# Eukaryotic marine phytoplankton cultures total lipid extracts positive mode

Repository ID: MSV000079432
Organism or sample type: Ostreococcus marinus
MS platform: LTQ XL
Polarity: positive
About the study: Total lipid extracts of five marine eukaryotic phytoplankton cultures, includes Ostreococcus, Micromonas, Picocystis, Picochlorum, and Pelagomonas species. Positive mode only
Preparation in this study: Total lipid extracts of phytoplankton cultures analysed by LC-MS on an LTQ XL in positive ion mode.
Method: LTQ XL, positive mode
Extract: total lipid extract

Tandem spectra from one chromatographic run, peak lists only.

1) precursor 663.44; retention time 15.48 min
dominant: m/z 607.2501
major: m/z 551.2130
minor: m/z 608.3182; 552.2117
trace: m/z 495.1949

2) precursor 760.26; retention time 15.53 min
dominant: m/z 581.4374; 333.2650
major: m/z 305.1810; 580.5209; 639.7892
minor: m/z 725.4532; 563.3998; 306.2158; 743.0997; 331.1694

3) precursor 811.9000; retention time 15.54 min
dominant: m/z 617.8503
major: m/z 575.8388; 618.8471
minor: m/z 559.7642
trace: m/z 635.7879; 516.7798; 577.0154; 574.9955; 532.8796

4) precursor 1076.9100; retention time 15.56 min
dominant: m/z 797.7278
major: m/z 690.8397; 706.7969; 840.7090
minor: m/z 798.7454; 883.7900; 688.9099; 900.7253; 795.7590; 691.8556

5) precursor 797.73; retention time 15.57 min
dominant: m/z 604.7511; 711.7639; 712.7101
major: m/z 754.6427; 755.7124; 605.7825
minor: m/z 694.7372; 736.6505; 737.6351; 713.7186

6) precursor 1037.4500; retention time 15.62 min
dominant: m/z 875.5592; 952.4763; 953.4761
major: m/z 876.6112; 790.5078; 873.4506; 433.1135; 874.6504
minor: m/z 791.4674; 977.5820

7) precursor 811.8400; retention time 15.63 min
dominant: m/z 617.8599
major: m/z 575.8303
minor: m/z 618.8981; 559.7958
trace: m/z 516.7659; 635.8525; 532.9044; 441.9633; 575.0014; 576.8585

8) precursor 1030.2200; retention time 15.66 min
dominant: m/z 993.1857
major: m/z 750.2506; 577.5710; 601.3885; 602.4798; 1011.0911; 603.4022; 994.3069; 659.0209; 751.1445

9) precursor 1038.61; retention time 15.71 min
dominant: m/z 952.3179; 875.5096; 876.5194; 953.4641
major: m/z 954.4537; 874.7964; 790.4910; 298.2353; 877.6239
minor: m/z 791.5125

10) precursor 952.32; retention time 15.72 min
dominant: m/z 883.4058
major: m/z 790.5265; 843.2984; 923.4534; 884.4715; 681.4633
minor: m/z 682.3187; 721.5082; 791.5988; 347.2697

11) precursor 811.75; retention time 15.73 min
dominant: m/z 617.8867
major: m/z 575.9326
minor: m/z 618.8661; 559.8393
trace: m/z 635.9042; 516.7790; 615.9294; 532.8001

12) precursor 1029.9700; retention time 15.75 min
dominant: m/z 657.9133; 992.8757
major: m/z 603.5739; 601.4528; 993.7709; 750.2084; 577.4752; 658.9921; 1010.8145; 602.5699

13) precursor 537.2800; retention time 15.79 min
dominant: m/z 327.1668; 343.2004
major: m/z 177.0528; 221.0722
minor: m/z 299.1827; 449.2621; 493.3958; 265.0781; 255.1566; 309.1198

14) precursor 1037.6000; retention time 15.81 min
dominant: m/z 875.5013; 952.4775; 876.4880
major: m/z 953.4587; 790.4716; 873.4495; 874.4535; 950.5603
minor: m/z 951.6489; 433.2219

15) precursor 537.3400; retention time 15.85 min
dominant: m/z 327.2103
major: m/z 343.0231; 177.0635; 299.2186
minor: m/z 449.3442; 493.2928; 491.2838; 309.2069; 221.1044; 265.0795

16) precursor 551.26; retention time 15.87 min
dominant: m/z 327.2145; 357.1302
major: m/z 463.4206; 313.0495; 176.9946
minor: m/z 221.0169; 507.3184; 265.0406; 309.2586; 269.2280

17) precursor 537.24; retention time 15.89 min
dominant: m/z 327.2052; 343.1340
major: m/z 299.1530; 177.0603; 449.2231
minor: m/z 493.3853; 221.0568; 265.1089; 283.1082; 309.1495

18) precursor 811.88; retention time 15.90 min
dominant: m/z 617.8586
major: m/z 575.8593; 618.8544
minor: m/z 559.7668; 635.8432
trace: m/z 516.7703; 532.8588; 576.9078; 575.1262

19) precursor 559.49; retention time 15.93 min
dominant: m/z 516.7184; 541.2004
major: m/z 465.0803; 309.3644; 515.0316; 497.1599
minor: m/z 540.1900; 486.1984; 546.1695; 499.1293

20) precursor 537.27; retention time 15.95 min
dominant: m/z 327.1409; 343.1314
major: m/z 299.1797; 449.2819; 176.9653
minor: m/z 493.3539; 221.0643; 265.0499; 309.0729; 281.3285

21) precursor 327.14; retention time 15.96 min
dominant: m/z 133.0254
major: m/z 177.0380; 283.1129; 239.1060
minor: m/z 221.0623; 309.0024
trace: m/z 265.1827; 195.2059; 310.2708

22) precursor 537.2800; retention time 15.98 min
dominant: m/z 327.1640; 343.1471
major: m/z 299.1215; 177.1184
minor: m/z 221.0740; 449.3025; 493.3784; 309.2001; 283.1625; 265.0978

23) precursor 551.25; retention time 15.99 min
dominant: m/z 327.2281; 357.1647
major: m/z 313.2238; 177.0508
minor: m/z 463.3088; 507.2946; 221.1080; 269.1772; 265.1028; 283.1345

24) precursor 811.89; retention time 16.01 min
dominant: m/z 617.8494
major: m/z 575.8821; 618.8881
minor: m/z 559.7740
trace: m/z 516.8909; 635.8691; 576.8353; 532.8682; 574.8783

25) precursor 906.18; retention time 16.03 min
dominant: m/z 244.2955
major: m/z 627.1148; 628.2386
minor: m/z 605.6140
trace: m/z 888.7690; 604.5052; 904.6352; 603.4356; 670.3785; 889.5320

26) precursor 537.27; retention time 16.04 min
dominant: m/z 327.2253; 343.1226
major: m/z 299.1464; 449.2352; 176.9755
minor: m/z 221.0808; 493.2801; 309.1838; 255.2404; 264.9912

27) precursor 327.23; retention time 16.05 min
dominant: m/z 133.0135; 177.0873
major: m/z 239.1361; 283.1144
minor: m/z 221.0459; 309.2416
trace: m/z 195.1824; 264.8870

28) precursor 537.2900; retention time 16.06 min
dominant: m/z 327.1660; 343.0646
major: m/z 299.1664; 449.2359; 493.2285; 177.0258; 221.0427
minor: m/z 265.0967; 255.2771; 309.1048

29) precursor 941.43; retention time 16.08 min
dominant: m/z 599.1319
major: m/z 527.2271
minor: m/z 663.2109; 630.9392; 627.2228
trace: m/z 661.0868

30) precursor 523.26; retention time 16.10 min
dominant: m/z 327.1943; 329.0104
major: m/z 285.1872; 177.0821
minor: m/z 479.3209; 435.3094; 221.0352; 309.0561; 241.1623; 283.1599

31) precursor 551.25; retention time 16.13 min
dominant: m/z 327.2124; 357.1401
major: m/z 313.0707; 177.1125; 463.3623
minor: m/z 221.0681; 309.1256; 507.3260; 269.2319; 265.0645

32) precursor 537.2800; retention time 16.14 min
dominant: m/z 327.1572; 343.0881
major: m/z 299.0718; 177.0452; 449.2387
minor: m/z 221.0341; 493.3409; 309.0692; 283.0846; 265.1100

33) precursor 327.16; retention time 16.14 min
dominant: m/z 133.0446
major: m/z 177.0692; 221.0952; 239.0453
minor: m/z 283.0940
trace: m/z 131.0545; 309.0912; 264.9909

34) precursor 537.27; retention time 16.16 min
dominant: m/z 327.2147; 343.0134
major: m/z 299.1994; 449.3697; 177.0381
minor: m/z 221.0758; 493.3475; 309.1586; 265.1281; 283.1970

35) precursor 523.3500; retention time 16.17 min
dominant: m/z 327.1264; 329.0384
major: m/z 285.0527; 177.0537; 435.2253
minor: m/z 221.1177; 479.2424; 283.1295; 309.1595; 265.0879

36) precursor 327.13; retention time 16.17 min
dominant: m/z 132.9953
major: m/z 177.0774; 221.1321; 239.0850
minor: m/z 283.2401; 309.0864; 265.2319
trace: m/z 131.0600

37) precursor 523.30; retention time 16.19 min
dominant: m/z 327.1674; 329.0991
major: m/z 177.0674; 285.1046; 435.3423
minor: m/z 221.0027; 479.3286; 241.1292; 265.1442; 309.0718

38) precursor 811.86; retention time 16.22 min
dominant: m/z 617.8492
major: m/z 618.8687; 575.8752
minor: m/z 559.8128; 635.7703
trace: m/z 532.8472; 576.9223; 516.7630; 441.9495; 574.7658

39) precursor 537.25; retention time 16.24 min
dominant: m/z 327.1852; 343.1895
major: m/z 299.1129; 177.0795; 493.3046; 449.3316
minor: m/z 221.0806; 255.1891; 265.0981; 309.0966

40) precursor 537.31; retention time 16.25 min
dominant: m/z 327.1275; 343.1674
major: m/z 299.1284; 177.0021; 449.3549
minor: m/z 221.1361; 493.2494; 255.0573; 309.0568; 283.2776

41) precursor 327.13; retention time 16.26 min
dominant: m/z 132.9640
major: m/z 177.0585
minor: m/z 239.1805; 283.1914; 221.0816; 309.1048
trace: m/z 265.0905; 195.1919

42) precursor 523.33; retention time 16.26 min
dominant: m/z 327.1662; 329.1102
major: m/z 285.1074; 177.0833; 435.2113
minor: m/z 221.0330; 479.2791; 265.0406; 309.1487; 283.0949

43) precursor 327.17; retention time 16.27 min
dominant: m/z 133.0071
major: m/z 176.9777
minor: m/z 239.1253; 283.1233; 221.0667; 309.1534
trace: m/z 195.2149

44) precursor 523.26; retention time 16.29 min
dominant: m/z 327.1481; 329.0250
major: m/z 285.1336; 177.0710; 479.2866
minor: m/z 435.2275; 221.1042; 309.1811; 265.0866; 283.0803

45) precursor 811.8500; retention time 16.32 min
dominant: m/z 617.8837
major: m/z 618.8738
minor: m/z 575.8776; 559.7930
trace: m/z 635.8597; 532.8890; 516.8074; 576.9236; 442.0153

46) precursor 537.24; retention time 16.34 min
dominant: m/z 327.1639; 343.1405
major: m/z 299.1154; 177.0832; 449.4190
minor: m/z 221.1086; 493.3558; 265.0960; 255.1136; 283.1249

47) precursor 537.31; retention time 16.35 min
dominant: m/z 327.1738; 343.0841
major: m/z 299.1652; 177.0085; 449.2666
minor: m/z 493.2737; 221.0397; 265.1163; 309.0482; 283.2382

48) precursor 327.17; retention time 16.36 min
dominant: m/z 133.0518
major: m/z 176.9433; 239.1553
minor: m/z 221.1560; 283.1489; 309.0813
trace: m/z 265.1491

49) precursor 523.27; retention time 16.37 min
dominant: m/z 327.2226; 329.0249
major: m/z 177.0637; 285.2494; 435.2746
minor: m/z 220.9994; 479.3307; 309.1206; 265.1567; 241.0728

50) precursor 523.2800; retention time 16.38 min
dominant: m/z 327.2164; 329.0706
major: m/z 285.1417; 177.0573
minor: m/z 479.3703; 435.3276; 221.0703; 309.1515; 283.0645; 239.0529

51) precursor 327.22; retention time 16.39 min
dominant: m/z 132.9692
major: m/z 176.9896; 239.1764; 221.1203
minor: m/z 283.1320; 309.0708
trace: m/z 195.0228; 265.0652; 131.0202

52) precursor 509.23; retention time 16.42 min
dominant: m/z 327.2108; 315.0448
major: m/z 177.0507; 221.0434; 271.1160
minor: m/z 465.2389; 421.3984; 309.1339; 265.0468; 283.1939

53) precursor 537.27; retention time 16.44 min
dominant: m/z 327.2148; 343.1649
major: m/z 299.1648; 449.2908; 177.0397
minor: m/z 221.0143; 493.3182; 309.0991; 239.1496; 265.1470

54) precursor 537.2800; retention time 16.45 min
dominant: m/z 327.1650; 343.0849
major: m/z 299.1746; 177.0523; 449.2768; 493.2127
minor: m/z 221.0582; 255.1977; 283.1207; 265.1225

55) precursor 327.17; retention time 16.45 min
dominant: m/z 133.0346
major: m/z 176.9679
minor: m/z 239.0791; 221.1250; 283.0905; 309.1322
trace: m/z 264.8691; 195.1109

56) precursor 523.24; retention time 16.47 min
dominant: m/z 327.1845; 328.9913
major: m/z 285.1577; 177.0844; 435.3308
minor: m/z 479.3571; 221.0674; 283.1705; 309.0980; 265.0902

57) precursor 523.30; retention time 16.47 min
dominant: m/z 327.1437; 329.1165
major: m/z 285.0822; 435.3382; 177.0507
minor: m/z 221.0230; 479.2591; 309.2138; 265.0047; 283.1363

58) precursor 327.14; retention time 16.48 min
dominant: m/z 133.0662
major: m/z 177.0652; 221.0463
minor: m/z 283.1681; 239.1071; 309.1529
trace: m/z 265.1782; 131.0776; 195.1540

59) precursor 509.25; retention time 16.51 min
dominant: m/z 327.1167; 315.0496
major: m/z 271.1814; 177.0592
minor: m/z 221.1091; 421.1960; 465.2338; 265.0698; 309.1611; 227.1293

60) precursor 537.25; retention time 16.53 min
dominant: m/z 327.1514; 343.1350
major: m/z 177.0551; 299.2022; 449.3554
minor: m/z 493.3138; 221.0564; 255.1223; 309.1311; 265.1032
